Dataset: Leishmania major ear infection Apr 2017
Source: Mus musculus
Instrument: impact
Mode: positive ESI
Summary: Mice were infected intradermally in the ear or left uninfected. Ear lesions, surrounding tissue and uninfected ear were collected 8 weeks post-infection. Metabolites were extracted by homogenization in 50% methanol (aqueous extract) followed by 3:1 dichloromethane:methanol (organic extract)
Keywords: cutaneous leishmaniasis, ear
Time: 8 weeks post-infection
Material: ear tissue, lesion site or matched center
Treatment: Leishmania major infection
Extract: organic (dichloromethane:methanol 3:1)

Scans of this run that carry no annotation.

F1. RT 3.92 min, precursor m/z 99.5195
major, 40-100%	97.015
moderate, 10-40%	79.007; 80.982; 88.013; 93.014; 96.950
minor, 0-10%	74.946

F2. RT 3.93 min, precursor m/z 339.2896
major, 40-100%	339.288
moderate, 10-40%	81.077; 93.026; 131.005; 133.991; 140.988; 143.007; 149.017; 165.013; 317.242

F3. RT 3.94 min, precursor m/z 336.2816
major, 40-100%	98.982; 116.991; 131.008; 149.019; 196.144; 315.224; 317.238; 336.279
moderate, 10-40%	112.998; 167.025

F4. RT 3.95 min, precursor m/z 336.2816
major, 40-100%	98.980; 131.008; 149.018; 167.028; 187.140; 196.146; 299.228; 317.237; 336.282
moderate, 10-40%	297.212

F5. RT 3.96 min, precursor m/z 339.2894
major, 40-100%	339.287
moderate, 10-40%	98.983; 116.989; 131.008; 149.015
minor, 0-10%	119.008; 140.987; 167.026; 188.142; 299.224

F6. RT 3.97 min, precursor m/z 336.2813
major, 40-100%	98.982; 131.006; 149.017; 196.144; 205.149; 317.239; 336.283
moderate, 10-40%	112.998; 167.026; 299.226

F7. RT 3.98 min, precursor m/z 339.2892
major, 40-100%	81.078; 98.982; 116.988; 131.006; 339.288
moderate, 10-40%	91.060; 119.011; 134.999; 149.017; 167.026

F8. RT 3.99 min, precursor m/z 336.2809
major, 40-100%	98.982; 112.997; 131.008; 149.018; 167.025; 187.140; 205.150; 317.241; 336.277
moderate, 10-40%	196.144

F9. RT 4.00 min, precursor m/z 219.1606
major, 40-100%	116.992; 131.006; 149.017; 167.028; 187.141
moderate, 10-40%	82.989; 93.028; 112.998; 135.002; 205.151

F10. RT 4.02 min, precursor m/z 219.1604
major, 40-100%	98.982; 131.007; 149.016; 167.028
moderate, 10-40%	82.988; 100.998; 147.149; 170.128; 187.139; 205.150

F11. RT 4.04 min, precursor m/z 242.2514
major, 40-100%	242.251
moderate, 10-40%	81.078; 82.991; 84.087; 93.075; 118.973; 131.007; 190.921; 197.147; 207.111

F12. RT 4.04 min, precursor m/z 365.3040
major, 40-100%	365.305
moderate, 10-40%	337.206; 363.293
minor, 0-10%	116.994; 149.013; 167.086; 171.016; 184.026; 204.027; 219.132

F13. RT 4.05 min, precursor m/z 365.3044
major, 40-100%	365.305
moderate, 10-40%	81.078; 363.291
minor, 0-10%	93.076; 94.044; 98.982; 173.134; 175.010; 325.239; 360.935

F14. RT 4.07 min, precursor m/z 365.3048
major, 40-100%	365.306
moderate, 10-40%	98.982; 135.001; 149.017; 171.019
minor, 0-10%	83.092; 92.992; 131.005; 167.024; 191.141

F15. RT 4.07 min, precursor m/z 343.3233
major, 40-100%	75.053; 83.093; 97.107; 331.216
moderate, 10-40%	81.077; 91.062; 93.074; 109.110; 110.112; 332.222

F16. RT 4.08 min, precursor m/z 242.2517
major, 40-100%	242.251
moderate, 10-40%	81.077; 84.088; 90.976
minor, 0-10%	91.067; 95.092; 103.981; 131.993; 162.145; 193.060

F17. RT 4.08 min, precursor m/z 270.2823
major, 40-100%	270.282
minor, 0-10%	109.109; 119.969; 126.029; 131.993; 173.076; 176.906; 178.887; 189.015; 228.240

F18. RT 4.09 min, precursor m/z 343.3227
major, 40-100%	75.052; 83.094; 149.018; 331.214
moderate, 10-40%	84.100; 95.094; 97.109; 153.005; 157.010; 295.198

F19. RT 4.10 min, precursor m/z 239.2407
major, 40-100%	95.094; 131.010; 187.138
moderate, 10-40%	106.022; 107.097; 112.995; 116.990; 149.016; 167.027; 196.146

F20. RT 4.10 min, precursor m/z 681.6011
major, 40-100%	339.290; 365.305
moderate, 10-40%	86.103; 184.078; 340.296; 366.306
minor, 0-10%	83.091; 125.006; 325.245; 343.251

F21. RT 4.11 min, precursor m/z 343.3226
major, 40-100%	83.093; 97.108; 331.215
moderate, 10-40%	75.052; 81.077; 93.064; 111.123; 144.082; 218.053; 247.990

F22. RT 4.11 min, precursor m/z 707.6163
major, 40-100%	365.305
moderate, 10-40%	184.078; 366.309
minor, 0-10%	81.077; 86.103; 95.092; 109.109; 125.006; 362.798; 367.309

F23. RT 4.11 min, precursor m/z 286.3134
major, 40-100%	284.294; 286.310
moderate, 10-40%	88.082; 102.096; 103.102; 172.957
minor, 0-10%	83.095; 105.078; 165.032; 282.043

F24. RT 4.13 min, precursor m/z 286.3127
major, 40-100%	284.298; 286.310
moderate, 10-40%	81.078; 88.083; 102.098
minor, 0-10%	85.108; 86.064; 97.105; 139.008; 277.151

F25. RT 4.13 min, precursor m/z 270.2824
major, 40-100%	270.283
moderate, 10-40%	95.093; 134.961; 144.141
minor, 0-10%	83.983; 85.107; 145.986; 146.963; 229.174; 245.119

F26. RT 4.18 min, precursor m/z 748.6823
major, 40-100%	81.078; 184.077
moderate, 10-40%	93.076; 95.092; 107.092; 109.107; 121.107; 135.122; 147.122; 149.139

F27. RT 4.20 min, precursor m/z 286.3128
major, 40-100%	284.298; 286.313
moderate, 10-40%	88.084; 102.100
minor, 0-10%	79.062; 84.087; 85.106; 116.109; 190.187; 253.159

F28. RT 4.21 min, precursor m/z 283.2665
major, 40-100%	79.062; 81.079; 91.063; 95.093; 97.072; 135.124
moderate, 10-40%	83.092; 88.084; 93.077; 97.107

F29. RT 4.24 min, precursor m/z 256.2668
major, 40-100%	256.267
moderate, 10-40%	84.088
minor, 0-10%	81.077; 82.987; 91.060; 92.958; 96.084; 98.105; 191.038; 238.250

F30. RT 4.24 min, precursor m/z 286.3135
major, 40-100%	284.302; 286.314
moderate, 10-40%	88.082; 98.113; 100.084; 121.107; 133.030; 141.010; 217.005
minor, 0-10%	86.069

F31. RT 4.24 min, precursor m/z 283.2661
major, 40-100%	81.078; 83.093; 88.083; 93.077; 95.093; 97.072; 107.095
moderate, 10-40%	83.057; 97.106; 118.987

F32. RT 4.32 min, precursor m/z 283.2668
major, 40-100%	81.073; 83.094; 88.084; 95.092; 98.073; 111.092; 121.105
moderate, 10-40%	84.091; 97.105; 210.936

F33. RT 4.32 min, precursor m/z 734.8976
major, 40-100%	184.077
moderate, 10-40%	86.104; 125.003; 264.274
minor, 0-10%	126.060; 219.022; 232.064; 450.793; 466.139; 734.902

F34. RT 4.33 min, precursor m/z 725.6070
major, 40-100%	725.607
moderate, 10-40%	184.079
minor, 0-10%	86.105; 125.006; 190.964; 239.165; 264.271; 265.278; 365.306; 723.590

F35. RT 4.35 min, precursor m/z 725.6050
major, 40-100%	725.607
moderate, 10-40%	184.078
minor, 0-10%	86.103; 87.050; 87.110; 95.055; 125.005; 190.968; 264.272; 723.592

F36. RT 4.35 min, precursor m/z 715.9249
major, 40-100%	126.060; 184.077; 264.272
moderate, 10-40%	84.052; 86.104; 125.005; 138.060; 144.070; 186.079; 204.090

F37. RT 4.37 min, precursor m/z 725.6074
major, 40-100%	184.079; 725.606
moderate, 10-40%	86.103; 125.002
minor, 0-10%	126.061; 167.107; 185.075; 264.271; 466.361; 723.598

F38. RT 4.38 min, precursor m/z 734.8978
major, 40-100%	184.077
moderate, 10-40%	84.052; 86.104; 125.005; 126.060; 144.070; 232.067; 264.271; 450.790; 734.894

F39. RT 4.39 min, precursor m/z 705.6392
major, 40-100%	81.078; 95.091; 109.108; 184.077
moderate, 10-40%	86.103; 107.091; 123.122; 125.006; 365.306; 367.321

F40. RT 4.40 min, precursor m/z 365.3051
major, 40-100%	79.067; 104.112; 131.005; 146.999; 149.017; 169.019; 210.158; 216.983; 323.711; 365.308

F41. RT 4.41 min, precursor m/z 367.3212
major, 40-100%	367.318
moderate, 10-40%	79.060; 81.078; 86.103; 118.928; 120.984; 131.006; 139.035; 184.077; 365.309

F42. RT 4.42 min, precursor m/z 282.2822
major, 40-100%	81.077; 282.282
moderate, 10-40%	79.061; 80.060; 82.072; 84.085; 95.093; 136.936; 138.139; 172.957

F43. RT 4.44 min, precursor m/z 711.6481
major, 40-100%	367.321
moderate, 10-40%	184.078; 264.270; 368.324
minor, 0-10%	86.104; 125.005; 126.061; 138.060; 144.071; 365.304

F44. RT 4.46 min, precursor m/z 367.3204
major, 40-100%	86.103; 365.306; 367.316
moderate, 10-40%	104.115; 119.092; 123.120; 128.993; 136.933; 184.076; 198.976

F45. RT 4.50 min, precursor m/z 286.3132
major, 40-100%	286.316
moderate, 10-40%	81.078; 85.108; 95.095; 131.979; 134.978; 135.033; 168.958; 261.901; 284.301

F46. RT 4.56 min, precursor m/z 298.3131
major, 40-100%	298.313
moderate, 10-40%	130.942; 139.895; 154.946; 222.800; 228.875; 256.269
minor, 0-10%	203.024; 230.062; 233.902

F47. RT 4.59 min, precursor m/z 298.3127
major, 40-100%	298.312
moderate, 10-40%	256.269
minor, 0-10%	81.078; 84.968; 136.021; 158.201; 169.023; 177.094; 223.091; 225.103

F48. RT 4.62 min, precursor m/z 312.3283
major, 40-100%	312.330
moderate, 10-40%	84.091; 88.085; 95.092; 270.286
minor, 0-10%	92.066; 98.990; 131.088; 294.118; 310.319

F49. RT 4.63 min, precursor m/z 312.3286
major, 40-100%	312.328
moderate, 10-40%	79.064; 197.132; 230.997; 310.310
minor, 0-10%	92.055; 100.085; 156.018; 190.965; 200.862

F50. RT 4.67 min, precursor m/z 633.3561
major, 40-100%	86.104; 96.049; 104.114; 184.077; 237.030; 264.273; 571.368
moderate, 10-40%	98.985; 116.991; 265.275

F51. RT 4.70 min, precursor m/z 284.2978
major, 40-100%	284.298
moderate, 10-40%	84.087; 91.059; 131.005
minor, 0-10%	95.093; 100.999; 103.101; 120.972; 185.014; 266.281

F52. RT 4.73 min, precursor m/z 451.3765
major, 40-100%	85.108; 228.273; 451.378
moderate, 10-40%	81.078; 83.090; 149.033; 190.953; 217.025; 256.297; 359.239

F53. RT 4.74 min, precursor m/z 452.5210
major, 40-100%	452.520
minor, 0-10%	86.107; 172.956; 183.041; 228.271; 242.283; 256.308; 306.263; 341.239; 359.249

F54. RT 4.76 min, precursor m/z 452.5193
major, 40-100%	452.521
minor, 0-10%	81.080; 84.968; 147.950; 149.025; 185.004; 214.252; 228.275; 242.292; 359.252

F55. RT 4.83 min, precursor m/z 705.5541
major, 40-100%	184.078
moderate, 10-40%	86.104; 125.005
minor, 0-10%	87.105; 98.991; 104.113; 185.081; 250.257; 703.565; 705.552

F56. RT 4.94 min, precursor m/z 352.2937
major, 40-100%	184.077; 264.273
moderate, 10-40%	82.073; 86.103; 125.006
minor, 0-10%	81.066; 98.989; 185.083; 256.275; 265.275

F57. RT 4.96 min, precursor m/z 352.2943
major, 40-100%	86.103; 125.006; 184.078; 264.272
moderate, 10-40%	79.060; 82.074; 98.990; 104.113; 265.270
minor, 0-10%	81.065

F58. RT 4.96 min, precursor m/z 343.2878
major, 40-100%	86.104; 125.006; 184.078; 264.271; 341.363
moderate, 10-40%	82.073; 98.991; 117.003; 185.089
minor, 0-10%	95.093

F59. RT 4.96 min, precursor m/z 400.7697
major, 40-100%	86.103; 184.078
moderate, 10-40%	118.926; 125.006; 136.938; 140.991; 262.252; 264.272; 270.021; 389.258

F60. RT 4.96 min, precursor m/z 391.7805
major, 40-100%	136.938; 154.947; 162.951; 180.962; 190.965; 198.973; 216.982; 362.263; 371.267
moderate, 10-40%	264.274

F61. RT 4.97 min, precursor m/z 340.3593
major, 40-100%	88.082; 340.359
moderate, 10-40%	79.060; 82.074; 86.104; 98.990; 125.006; 184.071; 264.272; 338.338

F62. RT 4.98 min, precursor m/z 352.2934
major, 40-100%	125.006; 184.078; 264.271
moderate, 10-40%	86.103; 265.276
minor, 0-10%	82.071; 83.079; 96.087; 98.990; 185.082

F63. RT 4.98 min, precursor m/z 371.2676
major, 40-100%	86.104; 162.952; 180.962; 184.078; 190.967; 198.973; 216.982
moderate, 10-40%	136.938; 264.275; 362.261

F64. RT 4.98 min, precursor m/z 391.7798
major, 40-100%	86.103; 136.936; 162.952; 172.957; 180.963; 184.079; 190.967; 198.970; 216.981; 362.263

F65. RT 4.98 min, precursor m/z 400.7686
major, 40-100%	184.078
moderate, 10-40%	79.062; 86.103; 104.112; 125.006
minor, 0-10%	131.005; 133.002; 140.991; 153.999; 155.002

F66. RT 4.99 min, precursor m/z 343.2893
major, 40-100%	86.105; 125.006; 184.077; 264.271; 341.359
moderate, 10-40%	81.065; 82.073; 88.086; 95.079; 98.988

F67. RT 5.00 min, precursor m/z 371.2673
major, 40-100%	154.945; 162.949; 172.955; 180.961; 190.970; 198.970; 216.981; 264.271; 371.264
moderate, 10-40%	362.265

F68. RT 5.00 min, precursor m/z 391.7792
major, 40-100%	86.105; 180.959; 198.972; 216.983
moderate, 10-40%	136.937; 154.947; 172.955; 190.969; 264.272; 371.267

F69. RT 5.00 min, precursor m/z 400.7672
major, 40-100%	184.077
moderate, 10-40%	86.104; 125.003
minor, 0-10%	79.062; 98.990; 102.098; 104.113; 167.043; 264.274; 371.250

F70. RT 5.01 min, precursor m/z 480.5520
major, 40-100%	480.552
moderate, 10-40%	184.077
minor, 0-10%	86.104; 125.007; 180.964; 198.969; 216.985; 256.302; 264.269; 371.769

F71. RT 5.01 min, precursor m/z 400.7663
major, 40-100%	86.104; 125.006; 184.078
moderate, 10-40%	264.275
minor, 0-10%	91.060; 98.994; 185.082; 216.989; 234.952; 270.021

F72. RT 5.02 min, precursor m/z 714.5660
major, 40-100%	184.077
moderate, 10-40%	86.104; 125.005
minor, 0-10%	104.113; 146.987; 185.081; 264.273; 280.268; 542.489; 666.482

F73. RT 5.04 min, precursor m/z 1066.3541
major, 40-100%	184.077
moderate, 10-40%	86.104; 542.492; 725.560
minor, 0-10%	146.987; 185.083; 543.496; 666.482; 703.575; 726.564

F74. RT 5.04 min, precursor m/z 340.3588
major, 40-100%	184.079; 340.360
moderate, 10-40%	82.073; 88.082; 98.992; 125.007; 264.271; 338.339
minor, 0-10%	83.092; 105.044

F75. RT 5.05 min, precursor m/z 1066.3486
major, 40-100%	184.078
moderate, 10-40%	86.104; 725.555
minor, 0-10%	125.005; 146.986; 185.080; 542.492; 543.495; 666.487; 703.576

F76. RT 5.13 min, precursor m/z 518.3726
major, 40-100%	249.072; 305.132; 361.195
moderate, 10-40%	173.038; 306.139; 362.196; 417.255; 418.264; 473.317
minor, 0-10%	184.079

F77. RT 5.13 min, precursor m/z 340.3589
major, 40-100%	83.094; 86.105; 88.082; 98.987; 340.359
moderate, 10-40%	82.072; 96.096; 184.078; 264.272; 338.344

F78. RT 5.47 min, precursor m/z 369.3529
major, 40-100%	81.077; 93.077; 95.093; 105.077; 109.107; 119.091; 135.123; 147.122; 161.137; 369.352

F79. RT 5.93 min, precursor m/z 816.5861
major, 40-100%	184.078
moderate, 10-40%	86.104; 125.006
minor, 0-10%	83.093; 87.107; 146.986; 185.081; 186.080; 757.518; 758.516

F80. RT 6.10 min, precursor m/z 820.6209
major, 40-100%	184.078
moderate, 10-40%	86.104; 125.005
minor, 0-10%	104.114; 146.987; 185.080; 757.512; 758.523; 818.609; 820.625

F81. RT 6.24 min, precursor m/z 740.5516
major, 40-100%	184.078
moderate, 10-40%	86.103; 125.005
minor, 0-10%	81.077; 95.092; 98.991; 104.113; 185.080; 186.083; 603.535

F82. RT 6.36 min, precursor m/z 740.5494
major, 40-100%	184.078
moderate, 10-40%	86.104; 125.005
minor, 0-10%	81.077; 87.107; 95.093; 104.114; 185.080; 186.083; 603.536

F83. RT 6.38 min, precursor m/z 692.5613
major, 40-100%	184.078
moderate, 10-40%	86.104; 125.005
minor, 0-10%	81.078; 111.140; 185.078; 186.079; 551.505; 552.502; 692.552

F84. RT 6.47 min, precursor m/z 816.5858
major, 40-100%	184.078
moderate, 10-40%	86.104; 125.006
minor, 0-10%	87.107; 104.112; 146.986; 185.080; 186.082; 757.518; 812.612

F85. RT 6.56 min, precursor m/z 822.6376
major, 40-100%	184.078
moderate, 10-40%	86.104; 125.005
minor, 0-10%	87.107; 104.116; 146.989; 185.081; 819.620; 820.619; 822.636

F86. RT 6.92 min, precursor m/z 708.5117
major, 40-100%	184.078; 327.079; 383.143; 439.205; 495.266; 551.331; 607.391
moderate, 10-40%	496.269; 552.332; 663.455

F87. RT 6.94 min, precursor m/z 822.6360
major, 40-100%	184.078
moderate, 10-40%	86.104; 125.005
minor, 0-10%	81.077; 95.091; 104.113; 146.987; 185.081; 760.537; 822.646

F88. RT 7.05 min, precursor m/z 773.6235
major, 40-100%	184.078
moderate, 10-40%	86.104; 125.006
minor, 0-10%	81.079; 83.093; 95.092; 104.114; 120.972; 185.082; 770.599

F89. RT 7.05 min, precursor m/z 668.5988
major, 40-100%	82.073; 236.240; 264.272; 668.599
moderate, 10-40%	81.077; 95.093; 96.086; 250.255; 252.273; 282.285

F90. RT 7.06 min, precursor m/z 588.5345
major, 40-100%	588.533
moderate, 10-40%	310.312; 328.324
minor, 0-10%	146.004; 165.079; 239.240; 283.287; 335.054; 350.306; 586.698

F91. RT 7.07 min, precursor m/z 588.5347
major, 40-100%	588.539
moderate, 10-40%	310.312; 312.320
minor, 0-10%	86.055; 95.095; 226.088; 264.277; 294.285; 305.261; 311.315

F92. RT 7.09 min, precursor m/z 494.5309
major, 40-100%	494.533
moderate, 10-40%	242.249; 256.267; 270.285
minor, 0-10%	81.075; 85.108; 95.093; 243.255; 284.307; 492.524

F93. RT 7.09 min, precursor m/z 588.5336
major, 40-100%	310.316; 588.534
moderate, 10-40%	264.285; 282.281; 308.299
minor, 0-10%	79.063; 81.082; 109.107; 184.078; 311.019

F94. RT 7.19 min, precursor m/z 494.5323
major, 40-100%	494.531
moderate, 10-40%	242.254; 270.285
minor, 0-10%	88.082; 100.077; 102.097; 116.110; 256.261; 271.261; 284.287

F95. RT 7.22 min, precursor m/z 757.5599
major, 40-100%	184.078
moderate, 10-40%	86.104; 125.006
minor, 0-10%	81.078; 85.108; 93.076; 95.092; 104.114; 146.987; 185.082

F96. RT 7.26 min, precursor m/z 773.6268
major, 40-100%	184.078
moderate, 10-40%	86.104; 125.006
minor, 0-10%	87.107; 97.108; 104.113; 120.971; 146.987; 185.082; 770.607

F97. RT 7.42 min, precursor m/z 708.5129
major, 40-100%	184.077; 327.080; 383.143; 439.206; 495.264
moderate, 10-40%	86.103; 384.152; 496.269; 551.331; 607.393

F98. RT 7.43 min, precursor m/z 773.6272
major, 40-100%	184.078
moderate, 10-40%	86.103; 125.005
minor, 0-10%	81.077; 83.093; 87.107; 95.092; 104.113; 185.082; 770.607

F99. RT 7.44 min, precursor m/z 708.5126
major, 40-100%	184.079; 327.078; 383.142; 495.266
moderate, 10-40%	86.103; 439.208; 496.269; 551.330; 607.388; 663.456

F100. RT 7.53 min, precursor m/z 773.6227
major, 40-100%	184.078
moderate, 10-40%	86.104; 125.006
minor, 0-10%	83.093; 87.107; 104.114; 120.973; 146.987; 185.081; 770.597

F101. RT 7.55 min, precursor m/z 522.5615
major, 40-100%	522.561
moderate, 10-40%	270.283
minor, 0-10%	88.082; 95.094; 102.095; 172.178; 256.267; 284.296; 298.318; 520.548

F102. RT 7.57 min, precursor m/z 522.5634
major, 40-100%	522.564
moderate, 10-40%	270.278
minor, 0-10%	85.109; 88.083; 102.098; 268.270; 270.311; 284.300; 312.327; 520.552

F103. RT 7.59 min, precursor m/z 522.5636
major, 40-100%	522.563
moderate, 10-40%	88.083; 270.283; 520.545
minor, 0-10%	83.097; 93.076; 256.265; 269.306; 271.281; 284.302

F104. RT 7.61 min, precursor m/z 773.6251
major, 40-100%	184.078
moderate, 10-40%	86.104; 125.006
minor, 0-10%	83.093; 95.093; 120.972; 146.987; 185.082; 186.081; 770.597

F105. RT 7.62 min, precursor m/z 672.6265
major, 40-100%	670.610; 672.626
moderate, 10-40%	87.052; 264.278
minor, 0-10%	82.073; 95.093; 262.262; 265.269; 669.599; 669.647

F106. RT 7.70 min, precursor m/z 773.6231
major, 40-100%	184.078
moderate, 10-40%	86.103; 125.006
minor, 0-10%	81.078; 87.108; 95.092; 104.114; 120.972; 185.081; 731.500

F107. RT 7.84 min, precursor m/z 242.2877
major, 40-100%	242.286
moderate, 10-40%	113.022
minor, 0-10%	82.073; 85.110; 95.009; 111.045; 118.051; 124.117; 127.034; 129.054

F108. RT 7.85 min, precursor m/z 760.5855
major, 40-100%	184.078
moderate, 10-40%	86.104; 125.005
minor, 0-10%	87.107; 95.091; 143.017; 146.988; 185.080; 757.544; 760.586

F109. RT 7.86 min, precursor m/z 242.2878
major, 40-100%	242.287
moderate, 10-40%	85.107; 111.042; 115.066; 133.033; 147.043
minor, 0-10%	113.023; 129.054; 134.076; 151.146

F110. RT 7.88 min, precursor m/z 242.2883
major, 40-100%	242.289
moderate, 10-40%	113.023; 202.088
minor, 0-10%	95.017; 96.014; 129.049; 131.034; 147.044

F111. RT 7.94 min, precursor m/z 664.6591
major, 40-100%	250.256
moderate, 10-40%	251.258; 264.269
minor, 0-10%	82.073; 96.088; 238.254; 252.269; 265.273; 268.263; 510.560

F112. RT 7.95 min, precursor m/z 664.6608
major, 40-100%	250.257
moderate, 10-40%	82.073; 238.255; 251.259; 264.271
minor, 0-10%	79.063; 83.094; 96.088; 268.267; 646.649

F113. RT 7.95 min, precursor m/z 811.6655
major, 40-100%	184.078
moderate, 10-40%	86.104; 125.007
minor, 0-10%	87.108; 95.091; 104.113; 109.107; 146.987; 185.082; 808.580

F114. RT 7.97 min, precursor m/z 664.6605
major, 40-100%	250.257
moderate, 10-40%	82.073; 251.260; 264.273; 268.268
minor, 0-10%	81.076; 93.077; 95.090; 96.087; 646.644

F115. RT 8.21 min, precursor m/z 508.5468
major, 40-100%	508.546
moderate, 10-40%	256.268; 284.296
minor, 0-10%	84.085; 85.106; 88.083; 102.098; 292.326; 341.360; 506.535

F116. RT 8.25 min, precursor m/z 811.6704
major, 40-100%	184.078
moderate, 10-40%	86.103; 125.006
minor, 0-10%	79.062; 81.078; 87.051; 109.108; 146.986; 185.081; 625.513

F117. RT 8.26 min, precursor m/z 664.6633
major, 40-100%	250.257
moderate, 10-40%	82.073; 238.257; 251.262; 264.272
minor, 0-10%	81.077; 252.272; 268.268; 270.283; 648.668

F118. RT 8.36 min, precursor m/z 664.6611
major, 40-100%	250.256
moderate, 10-40%	82.072; 251.263; 264.273; 268.265; 396.425
minor, 0-10%	81.078; 238.256; 270.281; 648.667
